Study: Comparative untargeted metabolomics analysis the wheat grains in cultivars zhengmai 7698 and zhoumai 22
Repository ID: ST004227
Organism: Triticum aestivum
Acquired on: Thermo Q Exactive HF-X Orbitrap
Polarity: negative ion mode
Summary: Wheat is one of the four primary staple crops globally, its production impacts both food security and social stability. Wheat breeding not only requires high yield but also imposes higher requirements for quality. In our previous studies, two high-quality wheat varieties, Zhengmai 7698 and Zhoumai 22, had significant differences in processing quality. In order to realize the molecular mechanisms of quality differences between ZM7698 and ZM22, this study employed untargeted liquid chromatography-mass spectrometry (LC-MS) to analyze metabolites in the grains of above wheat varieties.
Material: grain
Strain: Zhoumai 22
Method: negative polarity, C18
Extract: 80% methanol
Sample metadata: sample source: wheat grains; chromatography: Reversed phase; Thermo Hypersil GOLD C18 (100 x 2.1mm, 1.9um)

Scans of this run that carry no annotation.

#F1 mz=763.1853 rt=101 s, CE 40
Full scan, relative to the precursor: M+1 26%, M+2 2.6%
54.050 56
78.958 407
79.878 72
93.925 57
96.959 999
96.968 504
300.982 462
361.992 71
420.785 68
710.976 90

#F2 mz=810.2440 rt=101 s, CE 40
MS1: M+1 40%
206.053 295
300.967 698
301.010 999
711.727 345
753.442 329

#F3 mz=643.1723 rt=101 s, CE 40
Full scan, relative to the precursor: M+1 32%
97.129 80
156.177 87
175.025 86
284.772 86
300.983 999
624.556 82
643.178 86

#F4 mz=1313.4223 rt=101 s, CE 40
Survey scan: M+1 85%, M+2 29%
97.964 211
101.022 287
162.838 269
214.104 227
241.865 234
300.962 379
301.002 999
447.104 210
560.588 230
711.004 295
737.581 230
980.374 222
1313.426 893

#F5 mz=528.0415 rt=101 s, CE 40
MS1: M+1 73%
55.890 96
76.888 113
87.925 118
100.040 200
142.051 251
171.947 129
206.040 110
300.989 999
389.108 103

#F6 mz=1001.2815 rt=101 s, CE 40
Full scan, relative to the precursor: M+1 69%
126.849 231
300.842 284
300.885 299
300.953 480
301.008 999
301.070 230
478.168 247
710.568 229

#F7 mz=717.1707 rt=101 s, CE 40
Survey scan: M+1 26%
87.008 525
127.002 224
213.004 759
301.002 999
311.183 192

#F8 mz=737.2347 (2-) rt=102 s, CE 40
119.501 122
140.117 140
182.169 120
211.738 139
300.983 999
710.286 254
710.412 195
737.238 558
928.459 151

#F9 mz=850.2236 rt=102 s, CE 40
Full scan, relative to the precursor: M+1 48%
118.931 260
123.062 257
155.104 242
213.753 902
213.925 291
300.967 706
301.014 999
346.059 405
535.860 278
710.320 269
734.769 280

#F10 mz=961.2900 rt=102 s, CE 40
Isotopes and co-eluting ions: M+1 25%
76.958 91
97.856 91
197.769 93
300.987 999
584.424 96
605.935 98
711.807 155

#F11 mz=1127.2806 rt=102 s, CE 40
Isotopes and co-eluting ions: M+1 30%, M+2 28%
96.960 234
168.065 203
182.228 242
235.224 216
300.968 652
301.009 999
573.886 237
579.418 235
623.118 267
709.947 381
710.064 291
910.269 246

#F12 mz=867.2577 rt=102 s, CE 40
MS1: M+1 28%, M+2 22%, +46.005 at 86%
150.147 432
211.028 488
232.277 494
300.972 999
301.020 833
629.930 541

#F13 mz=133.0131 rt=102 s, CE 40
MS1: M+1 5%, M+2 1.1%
58.953 748
62.221 833
62.367 999
99.728 645
115.339 789

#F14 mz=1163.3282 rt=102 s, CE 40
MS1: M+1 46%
81.958 191
217.056 999
217.083 360
300.977 214
301.009 213
309.962 168
906.416 193

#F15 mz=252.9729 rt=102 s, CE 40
71.013 74
96.959 142
115.002 354
133.013 999

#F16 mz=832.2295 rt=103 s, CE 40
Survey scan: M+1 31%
86.046 238
245.309 229
300.915 253
300.982 999
301.037 269
333.723 328

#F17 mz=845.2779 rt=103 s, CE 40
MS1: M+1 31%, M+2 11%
116.892 124
203.218 138
215.231 999
215.257 402
300.983 388

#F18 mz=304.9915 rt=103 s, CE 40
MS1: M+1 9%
71.013 83
115.003 337
130.965 87
133.013 999
148.977 58
202.950 356
215.816 171
244.961 290
301.005 41

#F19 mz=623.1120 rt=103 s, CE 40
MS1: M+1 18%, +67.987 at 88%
50.040 170
96.960 699
99.995 200
125.927 178
232.980 251
266.148 194
300.978 999
503.167 409
623.120 427

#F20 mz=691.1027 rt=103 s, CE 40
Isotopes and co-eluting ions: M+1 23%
66.976 170
68.953 191
77.966 152
83.900 188
133.014 245
301.004 999
435.903 196
450.173 171
601.298 192
629.888 183

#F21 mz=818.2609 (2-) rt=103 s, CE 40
141.080 121
171.253 160
190.467 121
227.058 142
284.345 118
300.986 999
483.664 144
710.187 300
818.268 299
1576.465 171

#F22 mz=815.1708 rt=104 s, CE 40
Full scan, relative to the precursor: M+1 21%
133.015 824
143.045 638
208.163 596
300.952 951
300.970 999
301.014 947
301.076 648
417.176 647

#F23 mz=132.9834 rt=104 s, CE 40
62.392 999
78.119 672
99.030 630
99.545 519

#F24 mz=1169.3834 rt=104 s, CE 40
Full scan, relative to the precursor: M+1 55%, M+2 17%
148.902 130
160.905 160
171.209 136
273.327 140
287.821 151
300.981 999
323.052 188
412.717 142
534.494 155
537.774 147
709.630 255
977.184 168

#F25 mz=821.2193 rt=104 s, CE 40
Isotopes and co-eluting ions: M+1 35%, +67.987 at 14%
119.055 239
133.015 399
243.023 198
275.303 215
301.006 999
607.063 225
710.014 431

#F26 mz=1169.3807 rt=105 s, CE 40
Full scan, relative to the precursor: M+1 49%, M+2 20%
103.948 249
300.966 380
301.008 999
709.930 391

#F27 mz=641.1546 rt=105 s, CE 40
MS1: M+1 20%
54.813 135
62.402 226
82.324 140
83.529 134
93.507 138
108.572 144
128.292 166
215.374 519
215.400 999
300.975 265
361.875 141
641.155 653

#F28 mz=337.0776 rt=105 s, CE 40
83.013 58
96.960 92
101.025 55
106.986 52
113.996 109
174.018 128
277.061 185
300.969 165
301.011 125
337.078 999

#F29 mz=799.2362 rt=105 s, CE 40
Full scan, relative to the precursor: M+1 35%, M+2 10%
95.952 221
115.003 255
133.015 683
300.987 999
508.356 200
542.611 192

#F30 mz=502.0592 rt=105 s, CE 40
69.060 95
71.013 143
75.001 86
78.958 454
96.969 118
115.004 364
133.013 863
215.927 999
300.996 296
336.308 102
346.061 320
457.343 105

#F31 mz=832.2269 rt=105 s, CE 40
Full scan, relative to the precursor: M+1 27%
223.182 121
300.958 106
300.989 999
409.174 123
709.273 182
709.388 240

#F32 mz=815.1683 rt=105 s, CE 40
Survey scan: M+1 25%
173.965 253
185.950 254
187.981 270
206.056 254
300.990 999
323.394 271

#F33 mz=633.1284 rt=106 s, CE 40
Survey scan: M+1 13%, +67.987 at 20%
52.915 141
54.085 143
86.939 191
300.993 999
503.177 188

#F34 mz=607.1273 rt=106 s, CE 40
59.013 139
103.003 231
214.190 999
301.010 163

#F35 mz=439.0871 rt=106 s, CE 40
78.958 279
96.960 972
96.969 999
301.003 118
439.093 82

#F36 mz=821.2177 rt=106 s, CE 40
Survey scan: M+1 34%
115.004 186
133.014 252
169.941 200
300.977 999
427.990 207
709.256 357

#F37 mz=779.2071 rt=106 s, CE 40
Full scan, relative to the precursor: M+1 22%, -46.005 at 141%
62.416 115
63.336 96
85.188 95
214.463 316
214.489 999
300.979 309

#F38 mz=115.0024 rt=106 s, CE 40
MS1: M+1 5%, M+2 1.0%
51.012 135
57.449 118
62.427 244
71.013 999
90.435 120
110.659 124
115.003 232

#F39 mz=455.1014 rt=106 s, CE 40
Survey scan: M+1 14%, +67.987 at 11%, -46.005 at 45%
80.913 106
112.985 999
149.047 109
219.947 624
300.993 174
309.217 112

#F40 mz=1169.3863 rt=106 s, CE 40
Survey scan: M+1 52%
110.850 103
122.923 117
123.910 152
127.158 106
216.763 999
300.978 172
665.219 184
